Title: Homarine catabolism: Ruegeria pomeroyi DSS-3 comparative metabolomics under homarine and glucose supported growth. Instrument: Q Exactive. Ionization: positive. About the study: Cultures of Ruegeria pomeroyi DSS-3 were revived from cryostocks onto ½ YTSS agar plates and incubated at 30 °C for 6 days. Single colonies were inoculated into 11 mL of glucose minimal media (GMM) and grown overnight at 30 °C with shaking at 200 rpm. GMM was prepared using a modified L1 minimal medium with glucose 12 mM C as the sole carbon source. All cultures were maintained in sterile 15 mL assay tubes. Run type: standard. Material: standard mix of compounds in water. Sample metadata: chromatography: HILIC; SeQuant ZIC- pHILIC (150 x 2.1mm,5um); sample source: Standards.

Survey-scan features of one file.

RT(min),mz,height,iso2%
24.51,142.004,3.3e4,-
24.51,188.128,3.1e4,-
24.51,307.956,2.5e4,-
24.52,124.004,5.4e4,-
24.52,392.287,4.9e4,-
24.52,157.122,2.7e4,-
24.52,114.956,2.5e4,-
24.52,137.981,2.4e4,-
24.54,82.538,2.3e5,-
24.54,143.030,1.2e5,-
24.54,125.091,2.9e4,-
24.54,139.112,2.5e4,-
24.56,115.076,3.6e4,-
24.56,185.117,2.7e4,-
24.57,93.022,2.4e5,-
24.57,101.026,1.9e5,-
24.57,152.118,3.4e4,-
24.57,171.088,3.2e4,-
24.57,82.027,3.1e4,-
24.57,148.087,2.5e4,-
24.57,120.045,2.5e4,-
24.57,123.075,2.2e4,-
24.59,137.050,5.7e4,-
24.59,190.956,5.6e4,-
24.59,143.997,4.3e4,-
24.59,142.035,3.0e4,-
24.59,123.067,2.8e4,-
24.60,173.993,1.3e5,-
24.60,91.543,1.1e5,-
24.60,243.031,4.9e4,-
24.60,154.948,4.6e4,-
24.60,239.964,4.1e4,-
24.60,158.081,3.3e4,-
24.60,197.103,2.7e4,-
24.62,150.103,6.3e4,-
24.62,216.006,5.5e4,-
24.62,138.034,4.3e4,-
24.62,110.009,3.6e4,-
24.62,127.050,3.6e4,-
24.62,98.080,2.8e4,-
24.62,108.045,2.6e4,-
24.62,123.902,2.3e4,-
24.63,198.055,1.7e5,-
24.63,134.013,8.2e4,-
24.63,179.061,6.0e4,-
24.63,152.036,5.6e4,-
24.63,122.547,4.6e4,-
24.63,202.086,4.3e4,-
24.63,103.551,3.9e4,-
24.63,150.066,3.8e4,-
24.63,178.109,3.7e4,-
24.63,171.138,3.3e4,-
24.63,185.058,3.2e4,-
24.63,170.046,3.1e4,-
24.63,173.081,2.9e4,-
24.63,229.072,2.9e4,-
24.63,129.091,2.8e4,-
24.63,112.095,2.6e4,-
24.63,174.087,2.6e4,-
24.65,194.085,7.7e4,-
24.65,143.055,4.7e4,-
24.65,203.993,2.9e4,-
24.65,136.112,2.6e4,-
24.66,128.107,3.3e4,-
24.66,128.046,3.1e4,-
24.68,216.095,7.0e4,-
24.68,161.041,6.6e4,-
24.68,83.536,4.7e4,-
24.68,158.154,4.0e4,-
24.68,83.038,3.5e4,-
24.68,170.118,3.3e4,-
24.70,101.985,3.8e4,-
24.70,114.956,2.9e4,-
24.70,307.957,2.4e4,-
24.71,73.533,5.7e4,-
24.71,496.919,3.7e4,-
24.73,331.011,6.8e4,-
24.73,202.067,4.1e4,-
24.73,163.075,3.8e4,-
24.73,247.983,3.5e4,-
24.73,219.989,3.5e4,-
24.73,96.081,3.1e4,-
24.73,144.052,3.1e4,-
24.73,152.128,2.8e4,-
24.73,289.985,2.7e4,-
24.73,254.999,2.6e4,-
24.73,192.124,2.3e4,-
24.74,94.546,9.2e4,-
24.74,157.979,4.6e4,-
24.74,236.953,3.8e4,-
24.74,287.021,3.6e4,-
24.74,155.082,3.2e4,-
24.74,198.001,3.1e4,-
24.74,120.056,3.0e4,-
24.76,156.983,3.5e4,-
24.76,183.102,3.5e4,-
24.76,169.122,3.2e4,-
24.76,113.964,3.0e4,-
24.76,142.048,2.9e4,-
24.76,84.081,2.9e4,-
